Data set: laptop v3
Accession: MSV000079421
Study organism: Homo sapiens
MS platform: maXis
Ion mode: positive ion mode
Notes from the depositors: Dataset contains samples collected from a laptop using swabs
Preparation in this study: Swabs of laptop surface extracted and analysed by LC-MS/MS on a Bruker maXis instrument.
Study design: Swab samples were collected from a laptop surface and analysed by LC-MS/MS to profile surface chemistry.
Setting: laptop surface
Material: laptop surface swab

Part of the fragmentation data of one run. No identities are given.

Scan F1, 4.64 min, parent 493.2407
Major | 493.239
Moderate | 123.082; 153.127; 249.108; 279.156; 305.138; 491.295
Minor | 62.091; 109.099; 113.056; 121.062; 125.095; 131.086; 137.096; 149.096; 152.041; 155.113; 160.134; 163.106; 198.977; 203.105; 219.133; 267.121; 291.155; 333.202; 337.173; 363.219; 490.261

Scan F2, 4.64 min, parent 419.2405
Major | 419.239
Minor | 97.865; 105.077; 107.084; 142.074; 155.104; 157.062; 161.093; 163.054; 171.102; 177.059; 178.087; 194.074; 205.113; 211.093; 212.086; 227.128; 227.190; 229.148; 233.111; 235.096; 261.155; 265.089; 265.137; 321.215; 394.343; 400.985; 417.231

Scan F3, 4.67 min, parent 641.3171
Major | 639.329; 641.321
Moderate | 47.006; 107.085; 125.097; 135.092; 145.103; 163.106; 171.100; 171.791; 183.089; 220.134; 264.148; 265.105; 275.133; 281.108; 299.107; 303.162; 335.180; 335.212; 349.201; 369.167; 375.199; 409.222; 437.217; 453.210; 453.235; 455.223

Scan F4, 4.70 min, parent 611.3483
Major | 609.317
Moderate | 125.094; 131.084; 140.022; 171.108; 191.110; 193.120; 209.116; 213.113; 265.142; 267.160; 285.125; 307.167; 319.198; 335.192; 337.208; 353.198; 365.142; 365.190; 367.181; 375.175; 384.191; 551.306; 565.318; 567.322; 591.294; 608.349; 609.269

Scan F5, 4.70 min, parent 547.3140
Major | 107.087; 171.099; 227.126; 333.163; 335.182; 545.340
Moderate | 125.097; 137.098; 139.074; 157.093; 167.104; 194.146; 213.111; 223.133; 231.124; 245.146; 303.153; 325.179; 333.173; 341.199; 349.196; 352.249; 387.200; 387.231; 391.215; 487.259; 504.351; 533.304

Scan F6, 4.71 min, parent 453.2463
Major | 453.244
Moderate | 451.265
Minor | 97.097; 105.036; 107.045; 121.105; 133.097; 135.066; 135.131; 137.098; 151.040; 156.079; 163.112; 174.129; 179.102; 190.097; 209.116; 231.131; 235.160; 243.136; 245.074; 245.137; 259.053; 305.106; 316.121; 391.247; 408.176; 415.249

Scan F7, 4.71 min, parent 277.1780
Major | 277.176
Moderate | 61.928; 95.047; 104.058; 110.028; 128.065; 129.070; 156.987; 159.074; 161.059; 165.033; 166.105; 171.085; 177.109; 178.127; 182.034; 194.978; 203.096; 210.053
Minor | 49.069; 130.082; 150.069; 179.065; 192.120; 209.048; 223.002; 229.086; 232.130

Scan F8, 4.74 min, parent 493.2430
Major | 493.243
Moderate | 149.096; 249.107; 491.258; 491.301
Minor | 111.920; 119.091; 135.088; 160.074; 167.039; 176.118; 179.108; 189.140; 193.125; 206.108; 215.140; 216.058; 217.146; 267.110; 275.145; 291.194; 292.227; 349.193; 350.194; 377.198; 476.285; 479.343; 490.295

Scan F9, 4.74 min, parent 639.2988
Major | 639.301
Moderate | 207.140; 223.104; 225.075; 227.123; 409.221; 437.213; 441.211; 451.231; 579.320; 635.369; 636.376; 637.349; 637.391
Minor | 109.108; 125.093; 133.106; 211.099; 233.121; 253.117; 323.175; 352.229; 366.140; 375.247; 438.209; 451.186; 595.304; 619.361

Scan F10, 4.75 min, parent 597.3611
Major | 597.361
Minor | 123.078; 125.096; 133.110; 145.097; 162.164; 181.800; 211.103; 221.154; 223.125; 284.132; 291.252; 293.164; 293.189; 295.161; 323.146; 353.227; 379.206; 379.246; 383.185; 393.972; 400.125; 559.386; 577.325; 583.351; 594.347; 595.273; 595.342

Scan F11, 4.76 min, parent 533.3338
Major | 104.105; 184.074; 245.140; 333.205; 531.299
Moderate | 119.088; 161.062; 165.089; 227.131; 231.119; 235.121; 249.152; 307.152; 335.181; 345.170; 355.157; 389.196; 391.211; 393.222; 394.225; 417.210; 417.243; 435.238; 475.278; 476.302; 517.322; 518.330; 531.368

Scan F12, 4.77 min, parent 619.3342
Major | 335.220; 503.295; 559.336; 617.368
Moderate | 105.066; 121.064; 125.094; 163.111; 201.089; 227.130; 233.114; 239.119; 245.136; 249.146; 252.148; 305.130; 319.189; 331.138; 336.219; 363.172; 367.202; 393.228; 415.243; 434.257; 477.289; 485.292; 506.317; 519.328

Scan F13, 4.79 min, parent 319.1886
Major | 317.209; 319.193
Moderate | 99.090; 109.067; 119.087; 123.040; 144.077; 151.084; 155.109; 159.122; 162.876; 165.000; 174.095; 176.118; 179.001; 182.136; 183.100; 186.781; 195.239; 201.042; 203.094; 209.123; 219.121; 245.128; 261.109; 275.191; 277.118; 317.173

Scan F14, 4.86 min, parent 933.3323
Major | 933.323
Moderate | 137.059; 167.105; 189.122; 227.127; 315.188; 405.245; 436.230; 443.246; 622.345; 739.261; 929.439; 930.612
Minor | 91.055; 111.081; 141.089; 151.076; 171.098; 179.107; 211.100; 403.263; 473.238; 568.326; 580.280; 595.351; 619.298; 805.510; 929.544

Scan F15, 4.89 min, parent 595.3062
Major | 595.306
Moderate | 107.088; 119.087; 123.045; 154.095; 191.104; 193.115; 209.080; 249.095; 249.146; 307.155; 335.228; 349.196; 353.231; 377.191; 391.241; 407.208; 409.218; 435.200; 436.267; 467.209; 593.330
Minor | 149.100; 241.040; 289.189; 429.268; 507.284; 592.357

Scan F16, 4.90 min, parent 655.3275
Major | 653.339; 655.331
Moderate | 107.085; 150.105; 165.089; 171.103; 195.099; 227.124; 249.148; 281.171; 319.122; 347.192; 376.222; 377.206; 386.090; 407.201; 410.229; 411.251; 437.216; 439.218; 451.228; 466.236; 467.222; 593.329; 594.346; 609.329; 652.366; 652.401

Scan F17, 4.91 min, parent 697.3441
Major | 697.338
Moderate | 211.088; 283.115; 437.207; 509.240; 509.327; 695.350; 695.417
Minor | 95.088; 109.062; 175.075; 237.149; 289.169; 324.144; 337.192; 413.233; 435.224; 451.278; 465.241; 468.228; 495.303; 507.252; 585.314; 635.313; 677.416; 693.366; 694.345; 694.449

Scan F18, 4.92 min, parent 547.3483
Major | 545.348; 547.355
Moderate | 125.097; 145.099; 171.107; 211.132; 217.142; 267.149; 363.216; 387.239
Minor | 97.099; 133.103; 221.079; 222.087; 259.174; 263.128; 275.125; 292.163; 293.132; 295.198; 347.212; 359.241; 369.239; 388.235; 393.211; 511.332; 529.329; 529.375

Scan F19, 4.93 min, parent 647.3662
Major | 227.127
Moderate | 107.084; 109.103; 125.095; 133.099; 139.076; 151.108; 153.088; 165.093; 167.106; 171.101; 183.116; 193.117; 197.118; 209.114; 213.111; 249.103; 333.200; 335.192; 391.214; 405.225; 407.218; 415.233; 441.249; 459.263; 629.370; 645.339; 645.379

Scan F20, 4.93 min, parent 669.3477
Major | 667.342; 669.343
Moderate | 121.099; 125.098; 133.099; 139.076; 171.100; 182.125; 193.086; 211.094; 227.129; 237.108; 239.136; 251.124; 267.119; 277.141; 357.211; 437.217; 438.208; 479.224; 481.239; 482.231; 557.272
Minor | 206.120; 334.224; 427.226; 666.346; 666.413

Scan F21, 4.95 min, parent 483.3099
Major | 483.310
Moderate | 125.093; 147.081; 481.302
Minor | 76.992; 95.050; 99.041; 102.056; 107.086; 123.085; 130.068; 145.106; 148.124; 163.184; 165.072; 169.110; 206.909; 215.112; 221.121; 231.105; 239.129; 249.177; 262.122; 306.192; 314.268; 423.308; 481.231; 481.273

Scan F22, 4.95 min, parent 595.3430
Major | 595.348
Moderate | 123.082; 125.097; 155.109; 211.091; 241.098; 243.145; 351.218; 379.208; 495.257; 593.331
Minor | 95.082; 159.116; 209.074; 227.059; 267.153; 279.159; 285.163; 307.153; 337.197; 353.231; 377.192; 383.217; 393.225; 403.238; 407.240; 419.242; 592.350

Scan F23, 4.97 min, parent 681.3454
Major | 681.345
Moderate | 119.085; 125.094; 145.107; 184.072; 437.210; 493.243; 679.332; 679.410; 679.417
Minor | 161.099; 171.102; 173.094; 189.130; 209.078; 211.091; 227.123; 228.130; 267.116; 283.082; 318.180; 341.181; 353.182; 355.171; 373.193; 391.266; 435.284; 678.429

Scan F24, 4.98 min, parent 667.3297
Major | 667.333
Moderate | 127.077; 147.116; 155.109; 227.128; 251.136; 305.174; 323.139; 351.216; 355.217; 421.224; 423.215; 479.223; 495.233; 664.424; 665.375
Minor | 111.077; 177.093; 205.124; 215.130; 267.119; 337.245; 357.167; 424.203; 493.244; 569.283; 664.370; 665.434

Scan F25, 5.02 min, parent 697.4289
Major | 697.425
Moderate | 147.076; 509.331; 695.358; 695.373; 695.393; 695.423
Minor | 107.082; 111.080; 171.102; 173.098; 227.127; 247.125; 269.184; 323.193; 338.202; 373.200; 383.162; 388.204; 414.124; 477.243; 495.301; 510.329; 565.300; 585.337; 677.417; 679.405; 694.425

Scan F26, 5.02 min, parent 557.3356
Major | 125.060; 133.103; 171.099; 193.128; 555.310
Moderate | 95.046; 107.085; 125.093; 149.094; 153.090; 163.119; 167.105; 173.128; 183.106; 210.131; 227.064; 227.130; 261.146; 261.207; 293.219; 317.178; 378.173; 443.253; 445.278; 473.244; 495.224; 541.327; 543.323

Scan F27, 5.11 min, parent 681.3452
Major | 681.345
Moderate | 267.120; 493.241
Minor | 125.094; 135.076; 157.100; 171.099; 181.121; 184.075; 211.093; 223.135; 227.133; 245.146; 263.115; 305.140; 337.105; 367.197; 405.224; 415.171; 437.213; 437.268; 438.209; 455.217; 494.240; 679.263; 679.359; 679.379; 679.445

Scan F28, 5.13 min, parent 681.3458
Major | 681.347
Moderate | 111.045; 125.101; 135.112; 184.077; 267.123; 408.257; 437.210; 445.274; 493.242; 494.241; 679.361; 679.405
Minor | 147.084; 163.109; 167.080; 167.110; 227.129; 245.153; 283.151; 346.809; 423.271; 455.219; 466.281; 467.266; 564.374; 661.361; 677.397

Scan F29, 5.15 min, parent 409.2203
Major | 409.218
Moderate | 176.108; 178.103; 180.086; 407.249; 407.287
Minor | 103.089; 105.068; 119.082; 123.076; 124.022; 151.111; 157.103; 166.085; 180.195; 181.099; 201.150; 203.179; 207.198; 233.179; 235.090; 245.104; 248.192; 249.158; 334.253; 368.720; 390.236; 391.236

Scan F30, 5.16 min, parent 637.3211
Major | 637.322
Moderate | 149.096; 209.077; 211.096; 227.127; 249.110; 321.205; 331.161; 337.199; 351.217; 365.171; 365.251; 377.218; 419.240; 423.196; 437.210; 449.214; 449.258; 521.246; 634.361; 635.378
Minor | 191.103; 334.875; 435.193; 477.276; 519.307; 578.353; 635.286

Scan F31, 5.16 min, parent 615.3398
Major | 125.097; 227.128; 391.206; 613.340; 615.346
Moderate | 99.041; 123.077; 133.101; 157.086; 171.107; 173.134; 175.110; 179.108; 191.106; 207.102; 207.135; 213.166; 226.119; 227.164; 239.129; 261.111; 301.168; 398.209; 409.232; 410.254; 459.271; 595.312; 612.342

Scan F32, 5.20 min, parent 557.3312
Major | 97.066; 105.073; 110.112; 125.093; 213.112; 227.118; 246.142; 261.128; 321.115; 359.231; 383.205; 417.219; 442.257; 445.267; 503.290; 541.314; 555.305
Moderate | 158.075; 165.092; 179.104; 190.915; 206.117; 233.112; 311.089; 333.179; 339.142; 354.201; 513.328

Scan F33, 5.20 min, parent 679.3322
Major | 677.412; 679.332
Moderate | 91.052; 121.102; 123.076; 125.095; 133.107; 159.116; 184.071; 191.143; 211.104; 227.130; 245.234; 253.159; 263.235; 291.157; 333.189; 349.241; 365.132; 437.211; 439.239; 469.250; 520.334; 637.356; 675.387; 677.343; 677.398; 677.472

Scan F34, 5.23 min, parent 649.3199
Major | 649.318
Moderate | 151.113; 209.120; 235.095; 249.111; 475.227; 646.378; 647.408
Minor | 133.100; 163.074; 171.113; 191.101; 197.128; 201.166; 205.079; 209.076; 227.130; 309.146; 335.181; 339.170; 349.193; 363.232; 423.202; 447.239; 461.211; 462.217; 491.309; 589.344

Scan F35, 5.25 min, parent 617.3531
Major | 125.097; 171.105; 185.115; 227.128; 241.140; 411.237; 429.239; 615.340
Moderate | 97.099; 121.098; 135.078; 139.110; 153.093; 179.068; 228.127; 245.127; 305.135; 333.201; 336.221; 377.193; 391.260; 397.213; 403.201; 417.261; 501.301; 582.321; 597.318; 615.355

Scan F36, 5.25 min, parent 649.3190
Major | 333.165; 647.395; 649.319
Moderate | 105.071; 107.089; 109.065; 147.113; 163.115; 191.110; 197.142; 235.128; 249.109; 259.145; 293.180; 306.198; 307.166; 352.206; 395.303; 437.212; 448.278; 461.213; 462.255; 476.244; 531.327; 612.331; 629.378; 646.385; 647.342

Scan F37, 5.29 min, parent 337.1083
Major | 337.105
Moderate | 160.994
Minor | 71.104; 93.000; 105.036; 123.009; 125.100; 131.086; 137.056; 144.091; 145.097; 161.026; 163.110; 165.071; 179.003; 179.073; 180.004; 182.998; 196.138; 204.178; 216.026; 216.113; 221.085; 224.853; 235.923; 276.812; 311.201; 335.185

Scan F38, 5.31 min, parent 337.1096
Major | 337.106
Moderate | 180.002
Minor | 104.869; 105.075; 106.031; 108.998; 133.104; 142.081; 147.979; 149.056; 160.989; 164.130; 165.987; 172.081; 176.150; 184.011; 197.039; 198.036; 199.020; 205.020; 226.236; 227.125; 231.107; 234.143; 297.791; 319.191; 330.082; 335.215

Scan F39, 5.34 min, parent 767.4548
Major | 767.454
Moderate | 353.231; 579.351
Minor | 119.084; 135.076; 165.095; 181.123; 193.121; 227.130; 251.130; 269.152; 284.140; 301.184; 311.123; 315.160; 351.214; 417.266; 437.216; 438.222; 449.264; 454.245; 455.235; 580.353; 735.442; 749.434; 764.417; 764.452; 765.444

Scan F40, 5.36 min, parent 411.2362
Major | 411.234
Minor | 49.981; 131.086; 137.903; 147.083; 149.101; 155.089; 158.055; 161.972; 163.067; 166.154; 166.844; 180.973; 184.076; 191.121; 193.063; 194.122; 196.091; 211.069; 213.194; 241.113; 287.120; 311.096; 340.169; 351.193; 370.272; 409.238; 409.315

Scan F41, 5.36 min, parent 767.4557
Major | 767.457
Moderate | 353.233; 437.214; 579.345
Minor | 107.086; 135.125; 145.095; 171.100; 177.088; 179.074; 191.111; 213.123; 227.128; 269.153; 324.219; 381.226; 411.244; 412.229; 415.229; 447.268; 455.234; 577.353; 580.350; 649.351; 749.431; 763.436; 764.429; 765.438

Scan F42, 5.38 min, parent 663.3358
Major | 663.335
Moderate | 227.127; 249.112; 661.398
Minor | 107.086; 121.100; 171.104; 183.106; 193.128; 193.161; 211.092; 219.106; 261.140; 293.231; 333.220; 337.101; 347.220; 349.193; 361.237; 365.139; 437.219; 438.220; 443.277; 475.229; 476.232; 547.362; 617.396; 660.397

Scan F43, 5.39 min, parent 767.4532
Major | 767.456
Moderate | 125.095; 129.067; 135.115; 163.143; 167.104; 191.108; 195.104; 211.098; 227.128; 229.143; 251.123; 267.116; 325.198; 333.194; 353.231; 354.237; 413.226; 415.237; 437.209; 451.299; 579.361; 763.429; 764.436; 765.442; 765.496
Minor | 265.009; 511.344

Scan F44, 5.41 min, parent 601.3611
Major | 119.085; 125.093; 227.129; 599.360
Moderate | 97.099; 107.089; 123.117; 124.123; 149.055; 171.104; 193.118; 246.150; 253.141; 291.198; 333.202; 335.148; 335.204; 359.213; 365.123; 387.228; 398.219; 414.259; 415.233; 417.226; 427.240; 433.249; 583.343; 601.360

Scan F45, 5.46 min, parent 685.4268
Major | 685.422
Moderate | 107.087; 111.077; 347.183; 393.223; 463.281; 683.392; 683.432
Minor | 156.108; 183.819; 194.093; 215.150; 227.134; 248.254; 265.156; 268.136; 279.185; 377.234; 403.245; 405.208; 417.315; 433.257; 465.310; 469.321; 481.263; 527.334; 551.330; 665.405

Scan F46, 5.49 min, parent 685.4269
Major | 685.424
Moderate | 107.085; 153.093; 171.103; 427.197; 683.379; 683.432
Minor | 95.087; 121.099; 184.101; 187.109; 237.157; 265.166; 269.232; 288.192; 291.151; 295.145; 303.169; 311.214; 333.200; 351.200; 377.193; 403.250; 417.220; 439.217; 441.241; 511.334; 587.377

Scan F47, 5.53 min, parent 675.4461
Major | 107.087; 121.104; 131.083; 145.100; 161.063; 165.090; 171.101; 185.136; 193.117; 205.084; 207.175; 219.118; 223.134; 268.126; 277.184; 279.187; 281.198; 287.170; 291.191; 307.203; 449.260; 469.334; 501.286; 503.300; 671.468; 672.445; 673.402
Moderate | 289.142

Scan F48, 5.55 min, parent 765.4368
Major | 765.437
Moderate | 153.088; 249.119; 351.216; 352.226; 437.211; 579.350; 763.412; 763.467
Minor | 209.081; 211.090; 227.128; 245.130; 265.147; 287.166; 309.149; 309.233; 333.211; 383.214; 415.233; 421.227; 435.256; 507.275; 580.347; 591.321; 607.360; 707.339; 763.530

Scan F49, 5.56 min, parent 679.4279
Major | 679.422
Moderate | 107.087; 121.098; 131.089; 135.077; 145.098; 163.105; 171.115; 177.124; 185.130; 193.116; 227.127; 235.134; 323.182; 339.256; 381.214; 398.238; 403.234; 417.275; 435.315; 491.313; 495.273; 661.347; 662.406; 676.410; 677.319; 677.371; 677.420

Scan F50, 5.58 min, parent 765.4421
Major | 765.439
Moderate | 351.215; 437.214; 577.338
Minor | 153.094; 155.104; 184.072; 211.096; 213.133; 227.127; 245.139; 293.200; 295.114; 333.207; 334.207; 353.224; 353.251; 379.246; 405.264; 423.177; 438.208; 453.177; 459.243; 485.327; 518.326; 748.410; 762.433; 763.443

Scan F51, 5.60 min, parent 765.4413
Major | 765.440
Moderate | 211.096; 227.129; 579.355; 763.432
Minor | 105.072; 125.098; 128.078; 171.100; 184.074; 189.124; 265.142; 283.167; 285.143; 311.211; 339.220; 351.212; 393.222; 421.223; 421.259; 437.212; 449.214; 543.309; 577.320; 578.359; 580.352; 761.428; 762.472
